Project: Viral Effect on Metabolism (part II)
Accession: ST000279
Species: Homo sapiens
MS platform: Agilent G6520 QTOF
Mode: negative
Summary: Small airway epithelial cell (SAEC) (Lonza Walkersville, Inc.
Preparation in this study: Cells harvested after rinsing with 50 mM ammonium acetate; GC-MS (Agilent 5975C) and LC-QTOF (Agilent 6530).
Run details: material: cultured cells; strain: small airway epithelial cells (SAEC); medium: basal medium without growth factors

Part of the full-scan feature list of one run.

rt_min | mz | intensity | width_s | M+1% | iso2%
2.40 | 826.569 | 1.5e3 | 7 | - | -
2.40 | 856.633 | 1.4e3 | 6 | - | -
2.40 | 880.593 | 1.0e3 | 7 | - | -
2.41 | 849.611 | 3.1e3 | 13 | - | -
2.41 | 828.597 | 2.5e3 | 7 | - | -
2.41 | 734.546 | 2.3e3 | 8 | - | -
2.41 | 617.482 | 2.2e3 | 8 | - | -
2.41 | 873.678 | 2.2e3 | 6 | - | -
2.41 | 834.615 | 1.9e3 | 4 | - | -
2.41 | 833.620 | 1.9e3 | 4 | - | -
2.41 | 874.657 | 1.7e3 | 6 | - | -
2.41 | 797.565 | 1.6e3 | 7 | - | -
2.41 | 757.564 | 1.6e3 | 7 | - | -
2.41 | 875.680 | 1.1e3 | 4 | - | -
2.41 | 211.058 | 1.0e3 | 8 | - | -
2.41 | 860.635 | 1.0e3 | 4 | - | -
2.41 | 690.520 | 9.9e2 | 6 | - | -
2.43 | 760.578 | 2.8e3 | 4 | - | -
2.43 | 540.368 | 2.4e3 | 4 | - | -
2.43 | 894.950 | 1.7e3 | 10 | - | -
2.43 | 212.080 | 1.1e3 | 5 | - | -
2.45 | 279.232 | 2.2e3 | 8 | - | -
2.45 | 871.682 | 2.0e3 | 6 | - | -
2.45 | 282.251 | 1.5e3 | 11 | - | -
2.45 | 213.186 | 1.4e3 | 15 | - | -
2.45 | 581.366 | 1.4e3 | 6 | - | -
2.45 | 526.319 | 1.1e3 | 4 | - | -
2.46 | 253.078 | 2.6e3 | 5 | - | -
2.46 | 239.072 | 1.9e3 | 4 | - | -
2.46 | 127.001 | 1.2e3 | 28 | - | -
2.48 | 296.082 | 2.7e3 | 8 | - | -
2.48 | 116.963 | 1.5e3 | 63 | - | -
2.48 | 1092.658 | 1.2e3 | 15 | - | -
2.50 | 720.499 | 2.2e3 | 8 | 48 | -
2.51 | 1066.644 | 2.4e3 | 15 | 62 | -
2.51 | 1064.630 | 1.5e3 | 14 | 66 | -
2.51 | 1082.640 | 1.2e3 | 15 | 57 | -
2.51 | 181.072 | 9.9e2 | 8 | - | -
2.53 | 385.072 | 3.7e3 | 62 | 16 | -
2.53 | 727.188 | 2.7e3 | 58 | - | -
2.53 | 707.215 | 1.4e3 | 11 | - | -
2.53 | 344.117 | 1.4e3 | 10 | - | -
2.55 | 670.480 | 2.9e3 | 8 | 40 | -
2.55 | 253.075 | 2.3e3 | 18 | - | -
2.55 | 264.158 | 1.2e3 | 7 | - | -
2.55 | 347.009 | 1.1e3 | 171 | - | -
2.55 | 185.153 | 1.1e3 | 52 | - | -
2.55 | 138.019 | 9.8e2 | 39 | - | -
2.56 | 1056.625 | 3.5e3 | 13 | 61 | -
2.56 | 660.459 | 2.7e3 | 8 | 48 | -
2.56 | 644.464 | 2.1e3 | 10 | 50 | -
2.56 | 1028.596 | 1.3e3 | 10 | 61 | -
2.56 | 1038.611 | 1.0e3 | 10 | - | -
2.58 | 1040.627 | 3.0e3 | 12 | 62 | -
2.58 | 894.944 | 2.3e3 | 32 | - | -
2.58 | 1030.607 | 2.0e3 | 11 | 57 | 24
2.58 | 477.325 | 1.5e3 | 6 | - | -
2.58 | 439.081 | 1.3e3 | 34 | - | -
2.58 | 662.474 | 1.0e3 | 7 | - | -
2.60 | 1084.656 | 3.2e3 | 16 | 68 | 51
2.60 | 844.946 | 2.9e3 | 15 | - | -
2.60 | 543.154 | 2.4e3 | 61 | 30 | -
2.60 | 463.309 | 1.2e3 | 6 | - | -
2.60 | 421.047 | 1.1e3 | 26 | - | -
2.61 | 1058.638 | 3.0e3 | 13 | 54 | 26
2.61 | 1068.658 | 2.9e3 | 15 | 53 | -
2.61 | 707.212 | 1.4e3 | 48 | - | -
2.61 | 732.518 | 1.0e3 | 10 | - | -
2.61 | 112.985 | 1.0e3 | 23 | - | -
2.63 | 521.171 | 2.7e3 | 101 | 34 | -
2.63 | 430.973 | 2.3e3 | 37 | - | -
2.63 | 1094.674 | 1.8e3 | 11 | 50 | 32
2.63 | 465.333 | 1.2e3 | 5 | - | -
2.63 | 435.277 | 1.2e3 | 4 | - | -
2.63 | 176.984 | 1.1e3 | 35 | - | -
2.65 | 401.056 | 3.5e3 | 61 | - | -
2.65 | 744.952 | 3.3e3 | 11 | - | -
2.65 | 302.067 | 2.0e3 | 32 | - | -
2.65 | 1070.673 | 2.0e3 | 11 | 44 | -
2.65 | 431.080 | 1.1e3 | 12 | - | -
2.66 | 353.048 | 2.9e3 | 6 | 21 | -
2.66 | 380.975 | 2.7e3 | 40 | - | -
2.66 | 225.080 | 1.7e3 | 38 | - | -
2.66 | 365.098 | 1.6e3 | 38 | - | -
2.66 | 271.083 | 1.6e3 | 11 | - | -
2.66 | 415.040 | 1.4e3 | 61 | - | -
2.66 | 239.079 | 1.4e3 | 7 | - | -
2.66 | 722.184 | 1.4e3 | 57 | - | -
2.66 | 403.133 | 1.4e3 | 57 | - | -
2.66 | 630.961 | 9.7e2 | 15 | - | -
2.68 | 743.167 | 2.4e3 | 59 | - | -
2.68 | 368.109 | 2.3e3 | 12 | 40 | -
2.68 | 741.184 | 2.0e3 | 58 | - | -
2.68 | 381.076 | 1.9e3 | 18 | - | -
2.68 | 765.154 | 1.2e3 | 22 | - | -
2.70 | 694.956 | 2.9e3 | 23 | 19 | -
2.70 | 136.937 | 1.2e3 | 68 | - | -
2.70 | 528.162 | 1.1e3 | 13 | - | -
2.70 | 262.076 | 9.9e2 | 9 | - | -
2.71 | 818.578 | 1.6e3 | 40 | - | -
